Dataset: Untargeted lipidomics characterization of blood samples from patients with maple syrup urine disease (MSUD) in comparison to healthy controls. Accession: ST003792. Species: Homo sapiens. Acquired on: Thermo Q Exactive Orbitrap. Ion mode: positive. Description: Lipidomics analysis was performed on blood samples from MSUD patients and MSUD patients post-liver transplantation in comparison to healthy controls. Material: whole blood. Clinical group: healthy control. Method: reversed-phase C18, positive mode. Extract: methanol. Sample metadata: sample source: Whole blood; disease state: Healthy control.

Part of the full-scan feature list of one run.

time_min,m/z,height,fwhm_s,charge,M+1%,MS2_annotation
1.86,806.5532,3.6e5,8,1,41,
1.88,510.3921,1.5e6,4,-,-,LPC O-18:0; C26H56NO6P [M+H]+
1.88,256.2635,7.0e5,24,1,19,
1.88,678.4704,6.4e5,8,-,-,C35H69NO9P+
1.93,466.3294,1.0e7,4,1,26,
1.93,468.3463,1.2e6,4,-,-,
1.93,860.5279,1.1e6,14,1,52,
1.93,564.3661,4.2e5,5,-,-,
1.97,832.5686,5.5e5,9,1,49,
1.97,369.3841,3.4e5,7,1,26,
2.01,358.3679,1.5e7,5,1,24,
2.01,788.5063,4.9e5,12,1,44,
2.01,592.3973,3.8e5,7,1,35,
2.04,552.4025,6.2e5,4,-,-,LPC 20:0; C28H58NO7P [M+H]+
2.04,814.5217,3.4e5,20,1,48,
2.04,682.5462,3.3e5,8,1,40,
2.06,830.5535,4.2e5,16,1,52,
2.08,363.2528,4.9e5,12,1,24,
2.08,638.5200,3.6e5,8,1,38,
2.10,790.5588,1.1e7,6,1,46,C42H81NO10P+
2.10,812.5409,2.4e6,5,1,49,
2.10,844.5329,1.1e6,10,1,45,
2.10,848.6118,1.0e6,5,1,51,C49H87NO8P+
2.10,828.5130,6.5e5,4,1,44,C42H80KNO10P+
2.10,594.4935,3.6e5,8,1,39,
2.12,284.2948,8.5e5,9,1,19,
2.12,550.4677,3.6e5,9,1,34,
2.14,506.4417,3.2e5,8,1,30,
2.17,401.3415,7.0e6,4,1,30,
2.17,816.5742,1.9e6,8,1,49,
2.17,788.5431,9.3e5,8,1,46,
2.17,367.3361,9.2e5,5,-,-,
2.17,748.5122,8.1e5,7,1,44,
2.17,310.3104,7.2e5,5,-,-,
2.17,858.5850,4.3e5,14,1,57,
2.19,774.5278,1.0e6,7,1,40,
2.19,814.5582,6.2e5,12,1,51,
2.19,772.5118,4.7e5,17,1,48,
2.19,860.5997,3.7e5,8,1,47,
2.19,622.4443,3.5e5,5,-,-,PC 24:0; C32H64NO8P [M+H]+
2.21,816.5372,6.4e5,16,1,52,
2.23,336.3260,7.3e5,4,1,22,
2.25,810.5278,9.1e5,8,1,48,
2.25,826.5220,5.0e5,5,1,53,
2.27,391.2840,2.4e7,6,1,27,
2.27,478.3891,4.0e6,6,1,31,
2.27,449.3373,3.4e6,8,1,29,
2.27,413.2661,2.2e6,6,1,25,
2.27,429.2402,1.8e6,6,1,28,
2.27,149.0234,1.4e6,5,1,9,C8H5O3+
2.27,209.0809,1.3e6,6,1,13,
2.27,191.0702,1.2e6,6,1,12,C11H11O3+
2.27,139.1230,1.1e6,78,-,-,
2.27,464.3733,1.1e6,6,1,28,
2.27,492.4047,1.1e6,6,1,33,
2.27,279.1590,8.8e5,6,1,17,
2.27,803.5411,5.5e5,4,1,48,
2.27,450.3577,5.4e5,6,1,31,
2.27,798.5279,5.3e5,13,1,43,
2.27,167.0339,5.2e5,6,-,-,
2.27,436.3420,5.0e5,6,1,29,
2.30,371.3155,1.5e7,6,1,25,Di(2-ethylhexyl) adipate; C22H42O4 [M+H]+
2.30,818.5898,6.2e6,5,1,48,
2.30,388.3421,2.9e6,6,1,24,C22H42O4 [M+NH4]+
2.30,843.6578,8.2e5,6,1,50,
2.30,800.5423,7.6e5,12,1,55,
2.30,783.5735,6.5e5,5,1,43,
2.30,259.1904,6.5e5,6,1,15,
2.30,840.5725,4.7e5,8,1,55,
2.30,430.3891,4.7e5,8,1,29,
2.30,756.5543,3.4e5,8,1,42,PC 34:3; C42H78NO8P [M+H]+
2.30,301.2372,3.1e5,6,-,-,C17H33O4+
2.32,774.5630,4.9e6,6,1,46,C42H81NO9P+
2.32,393.2978,1.8e6,5,1,26,
2.32,409.2713,1.2e6,6,1,25,
2.32,458.4203,1.2e6,6,1,30,
2.32,429.3687,6.7e5,5,1,27,
2.32,444.4046,5.2e5,5,1,29,
2.32,472.4360,3.4e5,6,1,30,
2.34,772.5479,5.5e6,9,1,50,
2.34,647.5121,2.5e6,4,-,-,SM 30:1;O2; C35H71N2O6P [M+H]+
2.34,796.5470,5.4e5,8,1,48,C42H80NNaO9P+
2.34,782.5323,3.1e5,17,1,53,
2.36,798.5628,1.1e6,9,1,43,C42H82NNaO9P+
2.36,650.4753,3.3e5,5,-,-,PC 26:0; C34H68NO8P [M+H]+
2.36,842.5892,3.2e5,15,1,54,
2.36,730.5012,3.2e5,8,1,43,
2.38,673.5275,2.4e6,4,1,41,SM 32:2;O2; C37H73N2O6P [M+H]+
2.38,368.4250,8.5e5,8,1,29,
2.38,832.5113,7.0e5,5,-,-,
2.38,984.5564,7.0e5,5,1,57,
2.38,405.2998,3.6e5,8,1,25,
2.38,758.5319,3.3e5,22,-,-,
2.40,338.3413,2.7e7,5,1,24,C22H44NO+
2.40,776.5768,1.7e6,10,1,47,
2.40,153.1387,1.2e6,74,-,-,C9H17N2+
2.40,756.5171,5.2e5,8,1,44,
2.40,396.3946,3.9e5,8,-,-,
2.42,661.5276,1.5e6,4,1,39,C36H73N2O6P [M+H]+
2.42,130.1592,7.8e5,95,-,-,
2.45,808.5115,9.3e5,6,1,53,PS 38:6; C44H74NO10P [M+H]+
2.45,719.5690,6.8e5,4,1,42,C39H79N2O7P [M+H]+
2.45,441.2973,6.1e5,8,1,29,
2.45,734.5321,4.2e5,8,1,38,
2.45,859.5322,3.7e5,5,1,61,
2.47,419.3153,8.5e6,8,1,28,C26H43O4+
2.47,784.5115,2.0e6,5,-,-,PS 36:4; C42H74NO10P [M+H]+
2.47,477.3686,1.9e6,6,1,31,
2.47,876.5586,1.6e6,4,1,53,
2.47,834.5272,1.4e6,5,-,-,
2.47,506.4206,1.2e6,6,1,34,
2.47,835.5310,1.2e6,5,-,-,
2.47,687.5431,7.5e5,5,-,-,SM 33:2;O2; C38H75N2O6P [M+H]+
2.47,575.5030,6.5e5,4,-,-,
2.47,512.4674,6.2e5,4,-,-,C31H62NO4+
2.47,457.2712,4.9e5,8,1,27,
2.47,732.5169,4.4e5,12,1,47,
2.47,784.5471,3.6e5,14,1,45,
2.47,520.4359,3.2e5,6,-,-,
2.49,800.5788,2.6e6,8,1,50,
2.49,802.5938,2.1e6,6,1,48,C44H85NO9P+
2.49,902.5743,8.6e5,5,-,-,PI 38:5; C47H81O13P [M+NH4]+
2.49,717.5536,5.1e5,5,-,-,
2.49,824.5780,3.1e5,8,1,43,
2.51,675.5429,5.7e7,4,1,42,SM 32:1;O2; C37H75N2O6P [M+H]+
2.51,810.5271,7.9e6,5,1,48,
2.51,786.5256,8.1e5,5,1,47,
2.51,713.4984,3.4e5,4,-,-,
2.53,678.5061,1.3e6,4,-,-,PC 28:0; C36H72NO8P [M+H]+
2.53,798.5266,6.9e5,5,1,45,
2.53,738.5057,4.1e5,9,-,-,
2.55,701.5583,4.8e7,4,1,44,SM 34:2;O2; C39H77N2O6P [M+H]+
2.55,690.5065,5.7e6,4,1,41,
2.55,801.5510,4.2e6,4,1,57,
2.55,714.5057,1.8e6,5,1,45,
2.55,575.5026,1.0e6,5,1,42,
2.55,854.5739,7.0e5,4,1,41,
2.55,825.6467,6.7e5,5,1,49,
2.55,433.3309,5.0e5,9,1,30,
2.55,826.5934,3.1e5,11,1,50,
2.57,836.5423,2.2e7,5,1,51,
2.57,904.5895,7.3e6,4,1,52,
2.57,829.6769,1.7e6,5,1,51,
2.57,880.5897,1.3e6,5,1,47,PI 36:2; C45H83O13P [M+NH4]+
2.57,804.6071,7.1e5,9,1,50,
2.57,778.5367,6.0e5,5,1,58,PC 36:6; C44H76NO8P [M+H]+
2.57,740.5207,5.1e5,6,-,-,
2.57,863.5628,3.8e5,4,-,-,
2.59,812.5425,7.8e7,5,1,49,
2.59,689.5583,5.3e7,4,1,43,
2.59,788.5426,5.2e6,5,1,45,PS 36:2; C42H78NO10P [M+H]+
2.59,429.3722,3.5e6,5,1,33,C29H49O2+
2.59,754.5370,2.6e6,5,1,47,
2.59,627.5337,2.5e6,5,1,48,
2.59,727.5736,1.7e6,6,1,50,C41H79N2O6P [M+H]+
2.59,721.5838,1.5e6,4,1,44,
2.59,716.5212,1.3e6,5,1,47,
2.59,834.5244,8.7e5,5,-,-,
2.59,804.5530,8.2e5,6,-,-,PC 38:7; C46H78NO8P [M+H]+
2.59,366.3726,6.0e5,5,1,31,
2.59,603.5337,4.6e5,5,-,-,
2.59,766.5373,3.3e5,14,-,-,C43H77NO8P+
2.62,730.5371,1.1e7,4,1,47,
2.62,719.5686,3.2e6,5,1,46,C39H79N2O7P [M+H]+
2.62,827.6621,2.1e6,5,1,51,
2.62,826.5580,1.4e6,5,1,53,
2.64,447.3464,2.7e7,5,1,32,
2.64,756.5525,1.6e7,6,1,46,
2.64,838.5569,1.1e7,6,1,52,
2.64,780.5526,9.3e6,5,1,47,
2.64,505.3995,3.2e6,5,-,-,
2.64,534.4512,2.4e6,5,-,-,
2.64,715.5738,1.9e6,5,-,-,SM 35:2;O2; C40H79N2O6P [M+H]+
2.64,830.5680,1.5e6,4,1,52,
2.64,906.6009,1.4e6,8,1,54,
2.64,209.0806,1.0e6,5,-,-,
2.64,191.0700,8.5e5,5,-,-,C11H11O3+
2.64,149.0232,8.3e5,5,-,-,C8H5O3+
2.64,520.4357,6.7e5,4,1,31,
2.64,548.4668,6.6e5,5,-,-,
2.64,485.3023,6.6e5,5,-,-,
2.64,792.5506,6.4e5,4,-,-,C43H80NNaO8P+
2.64,167.0338,3.9e5,5,-,-,
2.64,889.5750,3.3e5,5,1,52,
2.66,692.5216,3.5e6,5,1,41,
2.66,577.5182,9.9e5,4,1,42,
2.66,765.5483,8.2e5,6,-,-,
2.68,703.5736,2.8e8,5,1,44,
2.68,462.1458,9.2e6,4,1,33,
2.68,706.5374,8.3e6,5,1,44,C38H77NO8P+
2.68,744.5525,7.0e6,6,1,48,
2.68,445.1193,3.1e6,4,1,35,
2.68,725.5555,2.2e6,5,-,-,
2.68,768.5528,1.3e6,5,-,-,
2.68,788.5193,7.7e5,10,-,-,
2.68,776.5799,7.6e5,4,1,54,
2.70,790.5582,1.5e7,5,1,45,
2.70,840.5729,8.2e6,4,1,53,
2.70,738.5057,1.2e6,6,1,46,
2.70,719.5399,1.1e6,5,-,-,
2.72,806.5678,8.9e7,5,1,52,
2.72,732.5523,5.3e7,5,1,46,
2.72,729.5891,4.0e7,4,1,47,SM 36:2;O2; C41H81N2O6P [M+H]+
2.72,770.5675,5.8e6,5,1,47,C43H80NO8P [M+H]+
2.72,832.5831,5.8e6,5,1,50,
2.72,840.6195,4.4e6,5,1,58,
2.72,369.3509,3.9e6,4,-,-,C27H45+
2.72,714.5059,1.8e6,4,1,37,
2.72,1461.1302,6.9e5,5,-,-,
2.72,726.5083,6.0e5,4,-,-,
2.72,866.6316,5.7e5,7,-,-,
2.72,616.1755,5.4e5,5,-,-,
2.72,1488.1539,3.7e5,6,-,-,
2.72,195.6396,3.5e5,5,-,-,
2.74,758.5680,7.6e8,4,1,46,
2.74,782.5678,1.7e8,5,1,49,
2.74,717.5891,1.0e7,5,1,52,SM 35:1;O2; C40H81N2O6P [M+H]+
2.74,764.5205,8.9e6,5,1,43,C43H75NO8P+
2.74,816.6200,3.9e6,4,1,40,
2.74,720.5523,3.2e6,6,1,47,
2.74,189.6396,1.1e6,4,-,-,
2.74,189.8904,4.9e5,4,-,-,
2.74,820.5233,3.7e5,4,-,-,
2.76,184.0732,4.3e6,25,1,7,C5H15NO4P+
2.76,722.5108,2.2e6,5,-,-,
2.76,690.5059,1.4e6,5,-,-,
2.76,796.5226,1.1e6,5,1,49,
2.76,694.5358,3.9e5,7,-,-,
2.78,784.5827,1.8e8,5,1,49,
2.78,740.5213,4.4e7,5,1,45,
2.78,716.5213,3.3e7,4,1,43,
2.78,746.5679,7.1e6,5,1,46,
2.78,1475.0776,1.3e6,5,1,86,
2.78,842.6331,1.1e6,8,-,-,
2.78,605.5489,5.4e5,10,-,-,
2.78,599.5014,5.1e5,5,-,-,
2.78,762.5055,4.2e5,6,1,38,
2.78,196.1432,3.3e5,6,-,-,
2.80,742.5357,3.3e7,5,1,45,
2.80,766.5366,3.2e7,5,1,47,
2.80,772.5835,2.1e7,5,1,46,C43H83NO8P+
2.80,766.5727,9.6e6,4,1,52,
2.80,796.5828,4.5e6,5,1,50,C45H83NO8P+
2.80,1465.1656,4.8e5,6,-,-,
2.82,734.5683,9.2e7,5,1,44,
2.82,731.6052,6.1e7,5,1,46,SM 36:1;O2; C41H83N2O6P [M+H]+
2.82,768.5881,1.5e7,6,1,50,PC O-36:4; C44H82NO7P [M+H]+
2.82,742.5729,1.0e7,6,1,48,
2.82,748.5265,8.1e6,5,1,48,C43H75NO7P+
2.82,792.5879,2.5e6,6,1,43,PC O-38:6; C46H82NO7P [M+H]+
2.82,756.5501,9.8e5,5,-,-,
2.82,822.5980,3.9e5,5,-,-,
2.84,760.5836,4.3e8,5,1,47,C42H83NO8P+
2.84,724.5265,3.6e7,5,1,46,C41H75NO7P+
2.84,536.1646,1.8e7,5,1,48,
2.84,834.5991,1.3e7,5,1,57,
2.84,757.6210,1.1e7,5,1,47,SM 38:2;O2; C43H85N2O6P [M+H]+
2.84,794.6039,8.3e6,5,1,55,
2.84,774.5416,3.3e6,5,1,52,C45H77NO7P+
2.84,798.5975,2.7e6,5,1,49,
2.84,692.5214,2.2e6,6,-,-,
2.84,818.6367,1.4e6,7,-,-,
2.84,798.5400,1.2e6,5,-,-,
2.84,754.5371,1.2e6,6,1,42,PE 37:4; C42H76NO8P [M+H]+
2.84,730.5375,5.8e5,4,-,-,
2.87,810.5991,9.6e7,5,1,52,PC 38:4; C46H84NO8P [M+H]+
2.87,750.5420,2.4e7,5,1,48,
2.87,748.5839,4.9e6,5,1,42,
2.87,792.5521,2.8e6,7,1,49,
2.87,784.6393,1.8e6,7,-,-,
2.87,1478.1116,1.7e6,5,1,97,
2.87,868.6535,4.7e5,7,-,-,
2.89,786.5994,3.7e8,5,1,49,
2.89,718.5373,5.7e7,5,1,43,PE 34:1; C39H76NO8P [M+H]+
2.89,809.6516,5.7e6,4,-,-,
2.89,745.6214,3.1e6,5,-,-,
2.89,844.6527,1.9e6,7,-,-,
2.89,1487.0902,7.2e5,6,-,-,
2.89,196.6474,6.3e5,5,-,-,
2.89,782.6042,6.1e5,4,-,-,
2.91,812.6137,7.6e7,5,1,52,PC 38:3; C46H86NO8P [M+H]+
2.91,768.5529,5.2e7,5,1,48,
2.91,744.5530,3.8e7,5,1,46,
2.91,720.5891,1.5e7,4,1,44,PC O-32:0; C40H82NO7P [M+H]+
2.91,774.5996,1.5e7,5,1,46,
2.91,744.5885,1.2e7,5,1,47,
2.91,794.5676,6.5e6,5,1,47,C43H82NNaO8P+
2.91,738.5423,3.7e6,5,1,50,
2.91,771.6372,1.8e6,4,-,-,C44H88N2O6P+
2.91,764.5585,1.5e6,7,1,49,PC O-36:6; C44H78NO7P [M+H]+
2.91,521.5118,9.9e5,4,-,-,
2.91,829.6784,7.7e5,4,-,-,
2.93,746.6046,2.5e7,5,1,47,
2.93,1311.8506,4.0e6,6,-,-,
2.93,800.6149,2.6e6,5,1,48,C45H87NO8P+
2.93,732.5535,2.5e6,5,1,52,C40H79NO8P+
2.93,429.3723,2.2e6,4,-,-,C29H49O2+
2.93,820.6195,1.6e6,7,1,52,PC O-40:6; C48H86NO7P [M+H]+
2.93,824.6122,5.1e5,6,-,-,
2.93,804.6620,4.3e5,5,-,-,
2.93,169.1698,4.1e5,49,-,-,
2.95,759.6367,4.3e7,5,1,47,SM 38:1;O2; C43H87N2O6P [M+H]+
2.95,702.5425,1.6e7,5,1,45,
2.95,776.5580,1.4e7,4,1,50,
2.95,796.6200,1.2e7,5,1,45,
2.95,772.6199,7.7e6,10,1,50,PC O-36:2; C44H86NO7P [M+H]+
2.95,838.6298,3.9e6,6,1,50,
2.95,1337.8664,3.8e6,5,-,-,
2.95,1354.8930,2.2e6,7,-,-,
2.95,822.6345,2.0e6,7,1,51,PC O-40:5; C48H88NO7P [M+H]+
2.95,765.6088,1.2e6,7,-,-,
2.95,758.6035,5.4e5,7,-,-,
2.97,788.6153,1.6e8,5,1,50,
2.97,752.5582,7.6e7,5,1,48,
2.97,785.6524,5.0e7,5,1,49,
2.97,537.5350,1.6e7,4,1,35,
2.97,728.5581,9.3e6,5,1,46,
2.97,610.1837,2.3e6,5,1,53,
2.97,846.6683,1.9e6,6,-,-,
2.97,734.6052,6.1e5,5,-,-,PC O-33:0; C41H84NO7P [M+H]+
2.97,721.5559,4.2e5,5,-,-,
2.97,197.1513,3.1e5,5,-,-,
2.99,811.6677,1.1e8,5,1,54,SM 42:3;O2; C47H91N2O6P [M+H]+
2.99,746.5688,3.8e7,5,1,45,
2.99,778.5735,2.1e7,6,1,48,
2.99,814.6260,1.1e7,9,1,47,
2.99,796.5837,5.2e6,5,1,54,
2.99,532.4390,2.6e6,5,1,34,
2.99,766.5739,2.5e6,5,1,48,
2.99,634.5397,2.4e6,4,1,41,
2.99,716.5581,1.4e6,4,-,-,
2.99,776.6143,1.3e6,5,1,50,
2.99,515.4125,1.1e6,4,-,-,
2.99,833.6488,7.7e5,4,-,-,
2.99,804.5880,7.3e5,5,1,52,
2.99,1134.7862,6.5e5,5,1,82,
2.99,1108.7702,4.8e5,4,1,59,
2.99,864.6468,3.4e5,4,-,-,
3.01,799.6680,3.3e7,4,1,53,
3.01,773.6526,1.8e7,5,-,-,SM 39:1;O2; C44H89N2O6P [M+H]+
3.01,748.6206,1.7e7,4,1,46,PC O-34:0; C42H86NO7P [M+H]+
3.01,831.6936,3.1e6,6,-,-,C47H96N2O7P+
3.01,772.5838,2.5e6,5,1,40,
3.01,802.6308,1.9e6,5,1,41,PC 37:1; C45H88NO8P [M+H]+
3.01,825.6835,1.9e6,4,-,-,
3.01,838.6864,1.6e6,4,-,-,
3.01,829.6786,9.8e5,6,-,-,
3.01,130.1590,7.2e5,17,-,-,
3.01,803.6642,7.1e5,5,-,-,
3.01,714.6034,6.5e5,6,-,-,
3.01,841.6484,6.3e5,4,-,-,
3.01,550.2169,5.0e5,5,-,-,
3.01,821.6503,4.4e5,4,-,-,
3.01,550.6275,4.4e5,6,-,-,
3.01,367.3355,3.3e5,7,-,-,
3.03,780.5890,3.1e7,5,1,51,
3.03,1339.8815,1.1e7,5,1,74,
3.03,774.6336,7.7e6,6,1,52,PC O-36:1; C44H88NO7P [M+H]+
3.03,1356.9078,5.3e6,4,1,81,
3.03,824.6498,2.2e6,6,1,34,
3.03,972.7337,1.9e6,6,-,-,
3.03,264.2683,8.2e5,5,-,-,
3.03,1361.8602,5.7e5,7,-,-,
3.03,1366.9010,3.5e5,5,-,-,
3.03,802.5727,3.2e5,5,-,-,
3.05,787.6678,1.7e8,5,1,50,
3.05,730.5735,1.3e7,5,1,46,
3.05,610.5398,3.4e6,5,1,47,
3.05,791.6345,1.2e6,4,1,25,
3.05,684.2018,7.2e5,4,1,54,
3.05,185.0572,6.2e5,30,-,-,
3.05,558.4880,5.9e5,5,1,50,
3.05,159.0416,5.2e5,30,-,-,
3.07,813.6830,3.2e8,5,1,53,SM 42:2;O2; C47H93N2O6P [M+H]+
3.07,839.6986,1.6e7,4,1,54,
3.07,565.5661,1.6e7,4,1,40,
3.07,636.5554,5.6e6,5,1,45,DG 36:3; C39H70O5 [M+NH4]+
3.07,835.6651,3.1e6,5,1,48,C47H93N2NaO6P+
3.07,816.6465,2.4e6,5,1,56,
3.07,871.7367,1.7e6,5,1,51,
3.07,806.6044,1.5e6,5,1,47,
3.07,876.6820,1.3e6,5,1,64,PC O-44:6; C52H94NO7P [M+H]+
3.07,850.6675,1.2e6,6,1,40,PC O-42:5; C50H92NO7P [M+H]+
3.07,800.6487,1.1e6,4,-,-,
3.07,809.6504,1.1e6,8,-,-,
3.07,757.5915,1.0e6,5,-,-,
3.07,851.6378,1.0e6,5,1,43,
3.07,771.6375,8.4e5,4,-,-,
3.07,845.7206,6.4e5,5,-,-,
3.07,601.5177,5.9e5,4,1,43,
3.09,624.2355,2.9e6,4,1,58,
3.09,833.7086,2.0e6,4,1,50,
3.09,852.6826,1.5e6,8,1,48,
3.09,1136.8014,1.5e6,4,1,66,
3.09,842.6620,7.9e5,4,-,-,
3.09,868.6780,4.1e5,4,-,-,
3.11,801.6838,5.6e7,5,1,51,
3.11,612.5557,1.3e7,4,1,41,DG 34:1; C37H70O5 [M+NH4]+
3.11,827.6991,8.5e6,5,-,-,
3.11,577.5185,2.3e6,4,-,-,
